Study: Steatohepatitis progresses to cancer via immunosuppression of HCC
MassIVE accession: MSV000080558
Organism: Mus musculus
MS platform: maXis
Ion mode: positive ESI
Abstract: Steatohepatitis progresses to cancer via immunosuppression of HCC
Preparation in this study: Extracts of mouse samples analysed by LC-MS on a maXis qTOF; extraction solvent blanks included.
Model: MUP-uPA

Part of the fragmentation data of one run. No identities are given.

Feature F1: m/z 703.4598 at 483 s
m/z | Intensität
--- | ---
703.4581 | 100
701.3976 | 1
687.4659 | 1
645.3965 | 1
644.4131 | 1
610.1261 | 1
609.4032 | 2
555.1832 | 1
507.3543 | 1
505.4141 | 1
505.3547 | 3
472.1699 | 1
455.9292 | 1
442.3091 | 1
393.2783 | 1
392.9375 | 1
367.2673 | 1
339.2881 | 1
332.3304 | 3
306.2304 | 1
301.2170 | 1
245.1181 | 1
233.0971 | 12
232.9443 | 1
199.1214 | 14
184.0737 | 7
131.0708 | 1
115.0855 | 1

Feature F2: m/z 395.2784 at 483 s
m/z | Intensität
--- | ---
395.2765 | 100
393.3075 | 4
393.2062 | 4
380.2500 | 6
379.3260 | 6
377.3098 | 5
371.1046 | 4
366.7117 | 4
348.1384 | 4
345.8938 | 4
333.2837 | 8
315.2837 | 5
306.8651 | 5
301.1436 | 7
279.9961 | 4
264.0694 | 4
263.2172 | 4
255.0510 | 4
254.0358 | 5
243.2097 | 7
221.1873 | 4
221.1510 | 4
201.1600 | 4
179.0179 | 4
111.1216 | 5
106.0655 | 3
93.0694 | 4
85.0258 | 5

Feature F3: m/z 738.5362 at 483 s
m/z | Intensität
--- | ---
712.2424 | 13
702.4973 | 15
561.2713 | 10
525.7400 | 11
500.2813 | 13
499.2861 | 34
498.2852 | 48
482.2766 | 25
481.2805 | 37
480.2811 | 100
462.2679 | 37
441.3035 | 10
439.3400 | 14
400.2147 | 10
396.1151 | 10
395.2726 | 11
383.2208 | 9
355.2665 | 28
337.2533 | 19
267.1712 | 12
241.1823 | 10
186.8171 | 9
162.1373 | 10
161.0271 | 10
159.1180 | 15
147.1163 | 19
144.0903 | 11
126.0224 | 63

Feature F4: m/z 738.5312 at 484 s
m/z | Intensität
--- | ---
735.4547 | 14
530.2396 | 12
525.5923 | 14
498.2927 | 32
482.2801 | 20
481.2798 | 84
480.2765 | 100
463.2737 | 25
462.2637 | 25
455.3176 | 15
386.1996 | 12
357.2319 | 15
355.2629 | 52
347.1135 | 14
337.2537 | 37
337.1963 | 12
321.9660 | 13
319.2419 | 15
300.1400 | 16
223.1484 | 18
213.1662 | 15
211.1471 | 17
200.0545 | 14
164.9181 | 12
159.1200 | 22
136.0900 | 17
126.0255 | 27
120.0772 | 13

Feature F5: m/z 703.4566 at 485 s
m/z | Intensität
--- | ---
703.4577 | 100
701.3161 | 1
700.4374 | 1
687.2488 | 1
655.0756 | 1
563.9595 | 1
535.4514 | 1
505.3449 | 2
478.2394 | 1
397.2182 | 1
390.2991 | 1
385.2079 | 1
372.1554 | 1
330.3499 | 1
268.1926 | 1
235.0970 | 1
234.1029 | 2
233.0977 | 9
211.1979 | 1
199.1200 | 14
184.0759 | 4
171.0829 | 1
157.0964 | 3
137.1391 | 1
135.1145 | 1
130.0974 | 1
115.0867 | 2
113.0761 | 1

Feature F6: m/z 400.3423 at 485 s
m/z | Intensität
--- | ---
400.3471 | 100
389.2204 | 8
385.3161 | 11
366.2533 | 9
363.1188 | 8
352.3316 | 7
324.2868 | 7
318.2528 | 7
289.2190 | 7
270.8117 | 7
253.1567 | 7
249.1775 | 7
243.2280 | 11
223.1735 | 8
199.0814 | 7
197.1259 | 7
195.0790 | 9
175.1485 | 12
159.1234 | 10
147.1191 | 9
135.1198 | 21
133.1073 | 12
125.0954 | 7
115.0730 | 7
97.0953 | 8
85.0266 | 32
81.0699 | 18
78.0057 | 7

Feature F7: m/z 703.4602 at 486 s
m/z | Intensität
--- | ---
703.4565 | 100
701.5004 | 2
562.7474 | 2
535.6073 | 2
505.3673 | 4
496.3012 | 2
441.2374 | 2
397.2136 | 2
362.9329 | 2
339.2962 | 2
333.2697 | 2
332.3250 | 4
307.1532 | 2
294.3164 | 2
274.2812 | 3
246.9809 | 3
239.1784 | 2
233.1001 | 12
199.1208 | 21
197.1064 | 2
184.0718 | 4
182.0955 | 3
171.1266 | 3
157.0988 | 3
116.0914 | 2
115.0854 | 5
114.1032 | 3
111.1235 | 2

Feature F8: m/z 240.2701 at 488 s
m/z | Intensität
--- | ---
240.2702 | 100
227.0977 | 8
212.1199 | 6
211.0687 | 4
175.1511 | 10
167.0279 | 4
135.1206 | 7
131.0038 | 4

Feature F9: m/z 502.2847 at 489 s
m/z | Intensität
--- | ---
500.4236 | 4
500.3570 | 12
499.3744 | 10
499.3415 | 10
481.2878 | 4
480.2807 | 5
479.2687 | 49
474.2491 | 4
465.3721 | 4
461.2564 | 5
454.3029 | 3
453.2785 | 7
452.2762 | 28
451.2744 | 100
451.2091 | 4
435.2797 | 5
434.2685 | 12
433.2628 | 39
416.2617 | 11
415.2549 | 32
398.2509 | 9
397.2439 | 8
341.2166 | 4
322.3042 | 4
184.0763 | 4
135.1183 | 5
132.1030 | 3
125.0347 | 6

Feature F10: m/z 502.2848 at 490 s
m/z | Intensität
--- | ---
500.3795 | 8
500.3455 | 7
500.3017 | 5
499.3912 | 6
499.3376 | 10
499.1269 | 3
481.3541 | 4
480.2825 | 4
479.2695 | 44
461.2655 | 4
456.2607 | 4
453.2818 | 10
452.2755 | 35
451.2748 | 100
434.2740 | 11
433.2650 | 49
417.2568 | 5
415.2567 | 26
398.2503 | 5
397.2447 | 11
345.2706 | 5
331.9117 | 3
327.2856 | 5
299.1312 | 3
274.1476 | 4
193.1250 | 5
144.0012 | 3
124.0406 | 7

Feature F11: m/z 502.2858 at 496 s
m/z | Intensität
--- | ---
500.3436 | 10
499.3385 | 8
499.2827 | 6
497.2682 | 9
493.8397 | 7
489.3071 | 6
481.2952 | 7
481.2331 | 7
480.2756 | 11
479.2667 | 61
466.3045 | 6
461.6656 | 6
453.2796 | 11
452.2840 | 6
451.2712 | 100
441.2855 | 6
434.2626 | 6
433.2675 | 42
416.2372 | 5
415.2478 | 6
397.2305 | 8
394.1828 | 6
345.1669 | 6
249.1129 | 6
235.2111 | 6
223.0670 | 7
189.1334 | 7
149.1355 | 7

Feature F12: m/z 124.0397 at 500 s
m/z | Intensität
--- | ---
124.0397 | 100
117.9625 | 3

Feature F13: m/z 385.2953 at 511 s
m/z | Intensität
--- | ---
385.2937 | 100
375.2518 | 2
369.3226 | 5
367.3432 | 2
357.2438 | 4
345.2286 | 2
339.2221 | 2
305.0896 | 2
303.2687 | 3
271.2405 | 2
243.2112 | 2
242.1349 | 2
225.0437 | 2
223.2021 | 2
215.1777 | 3
204.1738 | 2
203.1821 | 4
201.1641 | 2
175.1296 | 2
161.1370 | 3
159.1154 | 3
147.1201 | 3
135.1187 | 2
133.1023 | 4
122.1085 | 2
109.1008 | 2
95.0841 | 2
85.0645 | 2

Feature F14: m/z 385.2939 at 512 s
m/z | Intensität
--- | ---
385.2950 | 100
370.3164 | 2
367.3311 | 3
367.0934 | 2
357.2429 | 3
343.1950 | 3
340.2849 | 2
339.2159 | 5
324.2258 | 3
323.2584 | 2
303.2656 | 5
289.2571 | 2
271.2455 | 2
258.1364 | 2
258.1043 | 2
257.2208 | 2
251.2039 | 2
231.2132 | 2
215.1822 | 3
202.1698 | 2
197.1890 | 2
189.1650 | 4
175.1511 | 3
161.1332 | 5
129.0884 | 2
123.1155 | 2
119.0835 | 4
109.1023 | 3

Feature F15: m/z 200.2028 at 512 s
m/z | Intensität
--- | ---
200.2037 | 100
195.9432 | 8
185.0881 | 12
181.1551 | 5
164.1069 | 9
163.1391 | 9
161.0952 | 9
148.0927 | 8
145.0421 | 9
135.1193 | 9
98.0948 | 6

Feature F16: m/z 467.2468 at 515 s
m/z | Intensität
--- | ---
467.2410 | 100
465.2843 | 11
464.3041 | 11
452.3718 | 7
447.3514 | 13
431.2454 | 6
420.2751 | 8
418.7441 | 6
409.7990 | 10
379.2369 | 7
357.2811 | 7
339.2479 | 6
321.0784 | 7
304.6735 | 6
284.1810 | 8
283.1845 | 10
254.2038 | 9
209.1626 | 8
198.9744 | 7
188.1139 | 7
177.1284 | 6
167.0381 | 9
155.0126 | 8
151.1458 | 10
149.0101 | 10
134.0188 | 10
133.0902 | 7
101.0971 | 6

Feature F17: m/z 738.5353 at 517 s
m/z | Intensität
--- | ---
735.4595 | 7
499.3011 | 6
498.2885 | 52
493.7759 | 7
488.2155 | 8
483.2711 | 6
482.2772 | 13
481.2812 | 41
480.2815 | 100
468.3813 | 6
464.2720 | 14
463.2717 | 13
462.2678 | 51
435.1613 | 6
355.2618 | 22
337.2528 | 19
323.2553 | 8
319.2449 | 8
316.1622 | 7
229.1605 | 18
209.1286 | 7
180.0232 | 8
147.1302 | 6
146.1042 | 6
137.1019 | 8
132.1067 | 7
126.0197 | 46
121.1105 | 8

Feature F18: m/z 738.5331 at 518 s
m/z | Intensität
--- | ---
736.4890 | 6
735.5462 | 6
680.2115 | 6
641.4155 | 5
499.2888 | 10
498.2947 | 23
483.7439 | 7
482.2842 | 6
481.2766 | 21
480.2772 | 100
480.2081 | 6
479.8649 | 7
464.2819 | 6
462.2697 | 24
444.3141 | 6
355.2611 | 11
338.2704 | 6
337.2480 | 8
321.2413 | 5
319.2452 | 9
264.1831 | 5
261.1319 | 5
237.1710 | 7
201.1637 | 6
197.0819 | 5
175.1128 | 5
169.1023 | 10
126.0209 | 50

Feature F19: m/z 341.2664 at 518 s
m/z | Intensität
--- | ---
341.2665 | 100
339.2971 | 9
339.2448 | 13
339.2162 | 21
335.1357 | 7
329.6734 | 11
321.2021 | 10
310.7007 | 13
307.2673 | 13
307.1972 | 10
299.0782 | 11
298.3108 | 7
295.2217 | 5
283.1623 | 14
255.1117 | 11
245.0751 | 22
233.0752 | 12
223.0976 | 9
213.1368 | 9
196.8587 | 9
190.1253 | 13
168.1848 | 10
167.0206 | 6
159.1120 | 8
157.0175 | 8
121.0999 | 10
115.0752 | 8
99.0732 | 12

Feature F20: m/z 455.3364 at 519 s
m/z | Intensität
--- | ---
455.3360 | 100
453.7902 | 6
453.3523 | 11
453.2948 | 6
437.3194 | 3
407.1900 | 4
378.3175 | 3
375.3055 | 4
357.2438 | 10
355.2209 | 4
343.1110 | 3
339.2246 | 4
337.2036 | 4
335.1323 | 5
322.9180 | 3
316.2140 | 4
307.1688 | 4
304.6762 | 5
285.2363 | 4
283.2615 | 3
252.9480 | 4
236.1535 | 4
219.1361 | 3
217.1567 | 3
131.0016 | 4
118.0892 | 5
117.0718 | 4
115.0358 | 12

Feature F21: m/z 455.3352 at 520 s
m/z | Intensität
--- | ---
455.3345 | 100
453.8032 | 4
453.3352 | 7
453.2876 | 14
452.3521 | 4
441.2879 | 3
422.7400 | 4
409.3301 | 3
408.3059 | 4
404.1744 | 4
395.2639 | 4
390.2359 | 3
381.1948 | 3
345.2122 | 4
339.2246 | 4
336.2679 | 4
323.2856 | 4
286.2241 | 3
278.2291 | 3
253.1224 | 4
244.9801 | 4
210.1409 | 4
175.1169 | 4
165.0963 | 4
131.0874 | 3
121.0672 | 3
115.0372 | 4
80.9467 | 3

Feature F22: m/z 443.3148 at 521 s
m/z | Intensität
--- | ---
443.3141 | 100
441.3702 | 8
441.3221 | 4
400.2356 | 4
391.3047 | 4
365.2302 | 5
354.7280 | 4
345.2781 | 4
330.7144 | 6
312.9994 | 4
310.1190 | 6
299.1657 | 6
273.2263 | 7
270.1226 | 5
201.1668 | 4
197.0831 | 6
179.1175 | 4
161.1346 | 5
157.0895 | 4
154.0101 | 6
149.1348 | 5
133.1006 | 5
131.0873 | 4
125.0649 | 5
109.1013 | 4
104.0711 | 4
85.1004 | 4
84.0819 | 5

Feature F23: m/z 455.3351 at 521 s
m/z | Intensität
--- | ---
453.3488 | 61
453.2853 | 91
453.2485 | 55
452.3690 | 50
448.2909 | 75
438.3619 | 70
420.3178 | 75
417.0049 | 52
415.2768 | 57
391.7282 | 59
375.2503 | 91
363.2839 | 59
339.0242 | 52
338.2106 | 82
313.2712 | 55
260.1948 | 84
255.1332 | 75
235.1732 | 55
227.1976 | 52
226.0142 | 100
197.0957 | 66
196.1302 | 73
173.0919 | 57
148.1216 | 59
135.1157 | 73
133.1094 | 93
118.0728 | 61
115.0377 | 59

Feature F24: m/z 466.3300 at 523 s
m/z | Intensität
--- | ---
466.3347 | 100
464.1934 | 11
448.3134 | 15
447.8075 | 11
446.3408 | 14
392.3006 | 12
387.2507 | 12
367.3058 | 14
353.1756 | 11
320.2674 | 16
315.2406 | 14
312.3297 | 26
312.2796 | 13
294.3179 | 73
271.2500 | 12
259.2065 | 12
245.1505 | 11
223.1556 | 12
221.1479 | 12
215.1081 | 11
195.1389 | 16
149.1342 | 14
149.0932 | 12
142.0272 | 14
121.1025 | 13
98.9855 | 15
95.0841 | 13
91.0731 | 16

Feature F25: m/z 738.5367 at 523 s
m/z | Intensität
--- | ---
736.3876 | 6
729.9698 | 5
573.3951 | 7
560.8674 | 6
499.2948 | 10
498.2941 | 38
482.2742 | 8
481.2763 | 21
480.2790 | 100
463.2740 | 16
462.2708 | 25
374.2885 | 5
356.2723 | 9
355.2653 | 16
337.2455 | 12
319.2401 | 13
309.2802 | 6
199.1798 | 5
191.1343 | 5
185.1376 | 10
181.1023 | 6
175.1120 | 10
171.1166 | 6
161.1301 | 9
159.1205 | 8
139.1524 | 5
126.0220 | 58
125.0934 | 10

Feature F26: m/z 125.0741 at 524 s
m/z | Intensität
--- | ---
113.9637 | 100
110.0614 | 93
102.9738 | 100
84.9554 | 60

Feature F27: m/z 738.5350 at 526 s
m/z | Intensität
--- | ---
736.4973 | 7
549.2264 | 6
508.5837 | 7
499.2801 | 15
498.2945 | 27
482.2979 | 15
481.2791 | 24
480.2810 | 100
462.2712 | 24
420.2375 | 6
418.2307 | 7
355.2625 | 18
338.2618 | 6
337.2568 | 21
320.2457 | 7
314.1463 | 7
310.1812 | 7
281.9125 | 6
227.1838 | 6
211.2420 | 8
208.0771 | 6
200.1064 | 7
195.1233 | 6
173.1346 | 7
163.1494 | 8
159.1180 | 11
137.0961 | 8
126.0234 | 43

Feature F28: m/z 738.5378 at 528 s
m/z | Intensität
--- | ---
699.4373 | 8
573.1964 | 6
499.2847 | 16
498.2888 | 45
481.2841 | 41
480.2754 | 100
464.2617 | 9
463.2771 | 14
462.2627 | 13
437.3068 | 7
400.1322 | 8
389.1577 | 7
355.2608 | 35
338.2613 | 7
337.2543 | 20
321.2326 | 8
319.2484 | 13
277.2146 | 6
243.1731 | 7
241.1960 | 9
227.1370 | 7
219.1366 | 6
215.1776 | 7
199.1538 | 15
186.0897 | 9
175.1467 | 7
173.1349 | 7
126.0222 | 42

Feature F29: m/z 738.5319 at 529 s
m/z | Intensität
--- | ---
736.3890 | 8
663.2836 | 5
610.3565 | 5
573.7993 | 7
571.2344 | 5
554.7646 | 5
500.5894 | 5
499.2831 | 11
498.2893 | 37
485.3145 | 7
482.2791 | 12
481.2809 | 22
480.2785 | 100
463.2755 | 8
462.2723 | 41
405.3420 | 5
362.2695 | 5
356.2637 | 13
355.2618 | 13
338.2542 | 9
337.2510 | 15
321.2639 | 6
289.1117 | 5
230.1616 | 5
208.0593 | 7
171.1191 | 6
159.1160 | 10
126.0225 | 40

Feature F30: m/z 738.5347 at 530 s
m/z | Intensität
--- | ---
735.5505 | 6
735.4573 | 7
614.3721 | 6
499.2908 | 6
498.2888 | 45
482.2735 | 6
481.2824 | 30
480.2832 | 100
462.2679 | 42
398.0789 | 7
355.2646 | 25
338.2543 | 9
337.2524 | 20
302.1208 | 6
253.1956 | 6
251.0552 | 7
245.1946 | 10
243.1731 | 6
215.1822 | 6
185.1359 | 6
173.1366 | 8
172.1241 | 6
166.1326 | 6
161.1337 | 9
159.1195 | 6
151.1133 | 6
149.1352 | 6
126.0237 | 54

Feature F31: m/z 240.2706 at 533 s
m/z | Intensität
--- | ---
240.2719 | 100
229.1235 | 11
218.0305 | 10
217.0695 | 11
213.1632 | 11
207.1375 | 10
200.2015 | 8
199.1349 | 10
195.0424 | 13
187.0304 | 11
175.1136 | 5
172.9534 | 8
163.1501 | 10
163.0743 | 6
152.0276 | 8
149.0093 | 8
137.0156 | 13

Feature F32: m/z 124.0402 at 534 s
m/z | Intensität
--- | ---
124.0397 | 100
122.0263 | 4

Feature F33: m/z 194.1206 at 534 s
m/z | Intensität
--- | ---
194.1204 | 100
183.1350 | 14
178.1234 | 7
169.9956 | 8
149.0094 | 8
135.1199 | 6
135.0470 | 21
135.0016 | 7

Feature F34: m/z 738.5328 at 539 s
m/z | Intensität
--- | ---
736.4393 | 6
500.3036 | 5
499.2891 | 7
498.2852 | 32
498.2430 | 10
495.0208 | 5
482.2747 | 7
481.2791 | 10
480.2804 | 100
463.2777 | 7
462.2646 | 18
455.2610 | 5
422.2398 | 5
356.2729 | 9
355.2624 | 23
342.1823 | 6
338.2532 | 6
337.2567 | 21
319.2467 | 13
300.1266 | 7
282.2891 | 5
241.1313 | 6
179.9723 | 5
179.1475 | 6
173.1331 | 5
161.1379 | 7
159.1184 | 7
126.0229 | 36

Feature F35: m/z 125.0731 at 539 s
m/z | Intensität
--- | ---
116.9737 | 100
115.9411 | 88
108.0445 | 91
84.9600 | 88
84.0387 | 91

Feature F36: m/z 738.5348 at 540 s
m/z | Intensität
--- | ---
735.4166 | 5
729.9825 | 5
701.2881 | 4
612.3577 | 8
500.2915 | 10
499.2950 | 11
498.2847 | 39
482.2860 | 18
481.2832 | 18
480.2767 | 100
471.2810 | 4
463.2768 | 8
462.2698 | 34
441.8399 | 5
405.2469 | 6
355.2646 | 19
337.2513 | 25
327.2771 | 4
233.1956 | 4
225.1583 | 7
213.1637 | 7
185.1317 | 6
159.1180 | 8
147.0682 | 4
137.8177 | 5
133.0854 | 5
126.0231 | 50
79.0549 | 7

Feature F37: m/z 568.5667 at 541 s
m/z | Intensität
--- | ---
568.5670 | 100
565.3943 | 9
565.3604 | 9
535.5012 | 9
532.3107 | 11
529.2972 | 10
515.3719 | 10
515.3402 | 11
503.3172 | 15
492.3695 | 14
439.7795 | 9
415.2503 | 12
344.1859 | 12
314.1563 | 11
312.3202 | 17
301.2855 | 11
300.2885 | 36
299.2643 | 12
282.2805 | 32
271.0524 | 9
264.2701 | 12
225.9528 | 11
210.9642 | 16
205.1708 | 10
181.0566 | 10
161.1313 | 12
130.9842 | 12
79.0513 | 15

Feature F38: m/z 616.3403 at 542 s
m/z | Intensität
--- | ---
616.3384 | 100
614.3970 | 6
613.4293 | 12
605.7908 | 7
601.8885 | 5
598.3121 | 5
592.0421 | 7
552.4840 | 5
491.3911 | 5
442.0270 | 7
441.7726 | 6
426.9817 | 5
407.7360 | 6
395.2473 | 7
351.2346 | 5
344.0896 | 6
343.0807 | 6
313.0678 | 5
305.2566 | 6
298.0734 | 5
297.1001 | 12
279.0862 | 7
275.1499 | 6
254.1474 | 5
243.1521 | 6
168.0658 | 6
157.0997 | 5
140.0684 | 8

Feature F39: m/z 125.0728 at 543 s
m/z | Intensität
--- | ---
120.9819 | 75
116.9738 | 67
84.9544 | 100
84.0438 | 31

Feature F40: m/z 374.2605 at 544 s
m/z | Intensität
--- | ---
374.2577 | 100
357.2870 | 13
355.2126 | 16
337.2034 | 54
337.1739 | 11
331.1585 | 11
319.1859 | 8
308.2260 | 7
298.1850 | 9
269.1919 | 7
264.2165 | 7
263.2327 | 27
243.1746 | 8
243.1439 | 10
237.1835 | 10
226.9560 | 8
223.0499 | 15
197.1206 | 7
193.1203 | 10
175.1507 | 8
161.1349 | 8
149.0126 | 16
137.0622 | 7
134.1066 | 8
123.1193 | 15
106.0671 | 7
95.0830 | 8
93.0217 | 11

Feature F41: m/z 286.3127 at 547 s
m/z | Intensität
--- | ---
286.3127 | 100
284.2994 | 9
284.2753 | 10
281.0139 | 11
274.1552 | 7
269.0137 | 10
264.1530 | 10
257.2507 | 5
246.9949 | 7
234.0711 | 12
231.1078 | 10
218.0085 | 6
203.1817 | 10
113.0608 | 13
111.1164 | 8
109.0970 | 9
91.0559 | 6

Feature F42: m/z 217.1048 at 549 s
m/z | Intensität
--- | ---
217.1050 | 68
208.1838 | 12
207.1291 | 10
206.1277 | 62
205.1449 | 11
204.1127 | 15
199.1865 | 10
199.0319 | 8
197.1211 | 100
193.9656 | 7
191.1300 | 9
174.9560 | 11
167.0234 | 26
160.9070 | 9
155.0216 | 5
151.9479 | 13
149.0164 | 12
147.1154 | 11
134.9746 | 9
132.1050 | 10
127.1087 | 10
123.1153 | 7
97.0988 | 17
86.9749 | 8
81.0704 | 14

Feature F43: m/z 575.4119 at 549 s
m/z | Intensität
--- | ---
575.4125 | 100
573.4358 | 6
573.3041 | 6
572.4748 | 5
572.4003 | 5
549.9008 | 4
528.8627 | 5
483.3027 | 4
447.2055 | 4
431.2641 | 5
419.3454 | 4
380.1832 | 4
337.2043 | 7
320.2954 | 4
306.7645 | 5
281.1497 | 4
277.2204 | 4
270.2009 | 8
254.9359 | 5
252.2352 | 4
191.1781 | 8
171.9936 | 4
146.0654 | 6
126.0191 | 4
121.1021 | 4
105.0730 | 6
86.0907 | 6
82.9466 | 6

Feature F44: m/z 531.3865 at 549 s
m/z | Intensität
--- | ---
531.3823 | 100
529.3548 | 9
529.2986 | 5
528.4401 | 6
429.2140 | 4
407.7728 | 4
388.2514 | 5
379.4220 | 4
378.2585 | 4
371.2263 | 4
367.3083 | 4
350.3234 | 4
349.2734 | 3
344.6761 | 4
337.2090 | 10
320.2018 | 8
268.1569 | 4
261.0792 | 3
251.1833 | 5
204.0323 | 4
175.0297 | 4
163.0595 | 4
160.9822 | 3
150.0183 | 4
137.1274 | 3
136.0926 | 3
133.1000 | 4
125.1317 | 4

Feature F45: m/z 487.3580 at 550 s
m/z | Intensität
--- | ---
487.3589 | 100
485.3795 | 4
485.3249 | 14
485.2946 | 9
458.2756 | 3
450.3373 | 2
420.2962 | 3
393.7167 | 3
383.3039 | 4
381.8330 | 2
375.2620 | 3
341.2671 | 3
313.2679 | 5
309.7269 | 2
306.7174 | 3
291.2317 | 3
284.1807 | 4
279.1274 | 2
275.1863 | 2
245.1350 | 4
244.1724 | 2
233.2413 | 3
197.0824 | 3
187.0805 | 2
176.0717 | 2
154.0652 | 2
134.0910 | 3
132.1028 | 3

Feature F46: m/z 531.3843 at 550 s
m/z | Intensität
--- | ---
531.3867 | 100
529.3467 | 23
529.3170 | 12
524.5999 | 5
515.3607 | 6
506.2548 | 5
489.0360 | 6
461.1859 | 5
429.3612 | 9
403.3324 | 6
399.3224 | 6
394.2277 | 5
393.7337 | 6
386.2670 | 8
374.7557 | 5
350.2215 | 5
337.2069 | 9
335.1808 | 6
285.1871 | 5
277.1267 | 5
273.1205 | 5
271.1732 | 5
265.1500 | 5
187.1166 | 5
143.0876 | 5
126.0923 | 5
95.0837 | 5
86.0943 | 5

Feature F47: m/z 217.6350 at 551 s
m/z | Intensität
--- | ---
216.1082 | 3
215.1269 | 10
207.1747 | 5
206.1256 | 100
203.1840 | 7
197.1234 | 82
194.9857 | 6
185.0284 | 4
175.1389 | 5
167.0230 | 46
155.9309 | 5
153.0112 | 6
151.0521 | 6
149.0156 | 28
133.9337 | 5
133.1083 | 12
131.0017 | 26
129.0724 | 7
112.9791 | 4
109.1004 | 7
100.9915 | 8
98.9736 | 8
96.0855 | 6
81.0680 | 24

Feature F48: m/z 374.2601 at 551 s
m/z | Intensität
--- | ---
374.2584 | 100
357.2792 | 9
353.7660 | 6
348.6538 | 6
342.7729 | 7
338.2137 | 14
337.2068 | 44
322.1215 | 7
319.1971 | 12
307.1743 | 6
286.9982 | 10
275.1660 | 6
263.2416 | 10
248.1437 | 11
215.1124 | 7
193.1631 | 6
175.1540 | 6
171.1143 | 8
167.0252 | 11
149.1279 | 7
133.1074 | 8
133.0916 | 10
131.0004 | 12
123.1203 | 7
112.0294 | 19
109.1016 | 6
93.0727 | 10
81.0623 | 7

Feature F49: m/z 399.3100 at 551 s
m/z | Intensität
--- | ---
399.3105 | 100
397.2622 | 3
397.2252 | 6
381.1832 | 4
363.2907 | 2
353.1589 | 4
340.2157 | 2
339.2204 | 3
335.1918 | 4
323.2679 | 3
252.9189 | 3
243.1451 | 5
227.8530 | 5
226.1734 | 2
225.0731 | 4
221.7604 | 2
216.1528 | 4
193.1290 | 3
175.1381 | 4
173.0955 | 3
163.1155 | 2
149.1033 | 6
133.0623 | 3
131.0860 | 6
130.9992 | 3
123.1170 | 4
121.1024 | 6
107.0856 | 3

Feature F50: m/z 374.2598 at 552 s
m/z | Intensität
--- | ---
374.2612 | 100
357.2769 | 8
355.3140 | 8
347.2161 | 8
339.2985 | 8
338.2056 | 10
337.2813 | 18
337.2060 | 89
326.2495 | 7
319.2088 | 8
263.2397 | 9
245.2270 | 18
243.8385 | 9
238.1833 | 6
207.1200 | 8
206.1294 | 7
198.1333 | 9
195.1225 | 14
195.0973 | 7
181.1219 | 7
171.1445 | 6
151.0982 | 6
149.0134 | 18
134.0988 | 6
109.1004 | 32
106.0666 | 13
93.0656 | 6
81.0696 | 16

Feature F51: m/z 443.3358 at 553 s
m/z | Intensität
--- | ---
443.3335 | 100
441.3817 | 6
441.3246 | 7
440.8260 | 5
420.1743 | 5
399.2706 | 6
377.2680 | 5
347.9944 | 5
346.7195 | 6
343.2253 | 5
324.7628 | 4
323.6905 | 5
299.2691 | 8
283.2602 | 4
270.1156 | 5
247.1780 | 5
243.1389 | 5
240.1646 | 5
233.0856 | 5
225.1005 | 5
187.1139 | 5
182.8412 | 5
165.0767 | 4
159.0921 | 6
122.1021 | 4
121.1097 | 5
99.0832 | 8
85.0265 | 5
